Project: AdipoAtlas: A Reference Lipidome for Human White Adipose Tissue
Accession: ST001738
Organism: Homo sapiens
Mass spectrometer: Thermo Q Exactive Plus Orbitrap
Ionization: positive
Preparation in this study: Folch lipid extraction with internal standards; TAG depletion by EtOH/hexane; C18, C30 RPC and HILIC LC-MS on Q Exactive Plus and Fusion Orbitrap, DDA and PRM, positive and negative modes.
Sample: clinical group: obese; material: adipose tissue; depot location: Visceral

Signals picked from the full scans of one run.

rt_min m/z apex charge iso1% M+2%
6.20 654.959 1.5e6 - - -
6.20 238.067 1.0e6 - - -
6.20 940.600 9.8e5 1 45 -
6.20 188.002 4.7e5 - - -
6.20 187.007 3.6e5 - - -
6.21 854.567 1.2e6 - - -
6.21 802.572 9.0e5 - - -
6.21 329.007 8.1e5 - - -
6.21 408.960 8.0e5 - - -
6.21 690.970 6.3e5 - - -
6.21 763.992 6.2e5 - - -
6.21 365.017 5.6e5 - - -
6.21 186.913 5.2e5 - - -
6.21 492.933 2.8e5 - - -
6.22 938.586 1.8e6 1 54 -
6.22 857.292 9.3e5 - - -
6.22 556.996 5.2e5 - - -
6.22 228.022 4.8e5 - - -
6.22 937.573 4.4e5 - - -
6.22 612.985 4.4e5 - - -
6.22 501.995 3.2e5 - - -
6.23 187.005 5.4e5 - - -
6.23 1020.588 5.4e5 - - -
6.23 411.010 5.1e5 - - -
6.23 891.964 3.9e5 - - -
6.24 433.022 1.4e6 - - -
6.24 244.954 1.3e6 - - -
6.24 448.979 1.3e6 - - -
6.24 353.976 1.0e6 - - -
6.24 774.787 9.5e5 2 122 -
6.24 610.781 9.0e5 2 61 -
6.24 468.972 7.5e5 - - -
6.24 246.951 6.8e5 - - -
6.24 733.785 6.4e5 2 99 -
6.24 815.788 6.0e5 2 130 -
6.24 171.099 5.1e5 - - -
6.24 721.002 4.8e5 - - -
6.24 980.296 4.5e5 - - -
6.24 493.013 4.5e5 - - -
6.24 1146.979 4.2e5 - - -
6.24 162.941 4.0e5 - - -
6.24 269.044 3.7e5 - - -
6.24 501.259 3.0e5 - - -
6.25 1116.569 1.8e6 1 47 -
6.25 1034.566 1.6e6 1 74 34
6.25 1160.595 1.3e6 1 56 -
6.25 859.602 1.2e6 - - -
6.25 755.798 1.0e6 2 53 -
6.25 855.570 9.9e5 - - -
6.25 490.963 9.5e5 - - -
6.25 885.764 7.6e5 - - -
6.25 856.790 7.3e5 - - -
6.25 878.802 7.2e5 - - -
6.25 367.952 6.9e5 - - -
6.25 803.575 6.6e5 - - -
6.25 326.957 6.4e5 - - -
6.25 1158.579 6.3e5 1 54 -
6.25 780.590 5.1e5 - - -
6.25 269.144 4.4e5 - - -
6.25 328.927 3.9e5 - - -
6.25 989.779 3.4e5 - - -
6.25 474.993 3.3e5 - - -
6.25 841.591 2.4e5 - - -
6.25 786.541 1.9e6 - - -
6.25 868.544 6.0e5 1 59 -
6.25 795.792 5.3e5 2 134 -
6.25 866.775 4.5e5 2 63 -
6.25 879.305 3.1e5 - - -
6.25 286.970 2.7e5 - - -
6.25 369.950 2.3e5 - - -
6.26 237.075 1.3e6 - - -
6.26 810.569 8.3e5 2 104 -
6.26 809.561 6.7e5 2 74 -
6.26 714.796 6.3e5 - - -
6.26 837.800 6.2e5 2 75 -
6.26 974.070 2.9e5 - - -
6.26 836.793 2.5e5 - - -
6.26 822.569 2.3e5 - - -
6.27 1078.592 1.3e6 1 68 20
6.27 632.794 9.4e5 2 87 -
6.27 631.786 6.2e5 2 60 -
6.27 998.596 4.8e5 - - -
6.27 892.571 4.2e5 2 108 -
6.27 891.564 2.9e5 - - -
6.27 1016.078 2.9e5 - - -
6.27 932.566 2.7e5 - - -
6.28 994.573 1.6e6 - - -
6.28 1076.576 1.1e6 1 60 -
6.28 787.544 1.1e6 - - -
6.28 164.921 6.3e5 - - -
6.28 844.581 5.3e5 2 80 -
6.28 933.573 4.7e5 2 98 -
6.28 263.985 4.3e5 - - -
6.28 997.090 4.1e5 - - -
6.28 874.086 3.6e5 - - -
6.28 942.616 2.9e5 - - -
6.28 1037.084 2.5e5 2 114 -
6.28 851.571 2.3e5 - - -
6.28 304.965 1.9e5 - - -
6.29 364.953 7.4e5 - - -
